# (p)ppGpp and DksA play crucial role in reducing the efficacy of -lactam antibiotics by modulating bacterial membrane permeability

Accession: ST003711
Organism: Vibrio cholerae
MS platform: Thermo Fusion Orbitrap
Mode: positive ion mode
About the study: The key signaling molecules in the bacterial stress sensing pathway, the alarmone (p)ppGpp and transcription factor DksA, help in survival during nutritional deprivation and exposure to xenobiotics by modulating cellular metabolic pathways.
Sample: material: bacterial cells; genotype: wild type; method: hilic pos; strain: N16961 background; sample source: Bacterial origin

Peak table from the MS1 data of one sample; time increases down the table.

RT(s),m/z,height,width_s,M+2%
157,324.864,9.8e3,12,-
157,234.134,8.3e3,9,-
157,115.050,8.0e3,115,-
157,189.052,7.8e3,41,-
157,444.929,7.8e3,7,-
157,181.010,7.8e3,9,-
157,299.054,7.2e3,12,-
157,115.088,6.9e3,19,-
157,146.081,6.4e3,37,-
158,437.998,8.1e4,25,50
158,166.951,6.2e4,9,-
158,348.091,5.6e4,25,-
158,295.066,4.0e4,16,-
158,184.064,3.8e4,16,-
158,253.095,2.2e4,9,-
158,511.931,1.9e4,16,-
158,398.797,1.9e4,14,-
158,144.066,1.8e4,14,-
158,382.823,1.8e4,14,-
158,396.800,1.5e4,14,-
158,188.092,1.5e4,9,-
158,380.826,1.5e4,14,-
158,465.017,1.5e4,21,-
158,442.931,1.2e4,10,-
158,530.688,1.2e4,12,-
158,571.887,1.1e4,23,-
158,647.969,1.1e4,14,-
158,236.915,1.1e4,25,-
158,384.820,1.1e4,12,-
158,589.858,1.1e4,21,-
158,458.905,1.1e4,10,-
158,168.949,9.4e3,9,-
158,320.295,9.2e3,12,-
158,548.659,8.7e3,7,-
158,452.322,8.5e3,111,-
158,538.060,8.5e3,7,-
158,207.159,8.2e3,198,-
158,577.302,7.8e3,12,-
158,262.180,6.7e3,37,-
158,264.253,6.4e3,18,-
158,124.083,5.8e3,16,-
160,407.037,3.0e4,12,-
160,422.024,2.9e4,23,-
160,500.104,2.6e4,14,-
160,367.311,2.3e4,7,-
160,114.066,2.2e4,19,-
160,222.020,1.9e4,16,-
160,110.035,1.6e4,16,-
160,502.973,1.3e4,21,-
160,136.952,1.3e4,14,-
160,649.966,1.2e4,10,-
160,532.685,1.0e4,9,-
160,174.973,9.6e3,14,-
160,497.954,9.2e3,12,-
160,366.070,9.1e3,19,-
160,400.794,8.9e3,12,-
160,320.288,8.7e3,145,-
160,664.457,8.3e3,30,-
160,150.977,8.3e3,7,-
160,546.662,8.1e3,9,-
160,153.127,7.8e3,30,-
160,537.166,7.3e3,44,-
160,357.240,6.7e3,21,-
162,404.143,8.2e4,12,-
162,140.002,6.7e4,46,-
162,181.028,5.7e4,48,-
162,327.107,3.9e4,25,-
162,402.021,2.4e4,23,-
162,513.928,1.7e4,16,-
162,651.212,1.1e4,16,-
162,365.062,1.0e4,19,-
162,721.749,7.6e3,11,-
162,318.279,7.5e3,12,-
162,248.186,6.0e3,32,-
162,98.071,5.8e3,11,-
164,475.954,3.4e4,25,-
164,266.088,2.3e4,18,-
164,327.094,1.9e4,9,-
164,477.951,1.9e4,25,-
164,585.863,1.6e4,18,-
164,284.099,1.6e4,12,-
164,569.889,1.2e4,16,-
164,645.819,1.1e4,14,-
164,424.021,1.0e4,21,-
164,284.295,8.9e3,129,-
164,735.726,8.6e3,9,-
164,449.349,7.7e3,14,-
164,71.086,7.0e3,65,-
164,154.072,6.2e3,12,-
164,719.752,6.1e3,11,-
164,771.861,5.9e3,11,-
164,122.097,5.9e3,23,-
165,372.243,4.5e4,9,-
165,332.218,2.3e4,25,-
165,587.860,2.2e4,18,-
165,459.980,1.2e4,21,-
165,357.326,9.2e3,9,-
165,329.172,6.1e3,12,-
167,269.101,5.3e4,19,-
167,217.155,4.2e4,9,-
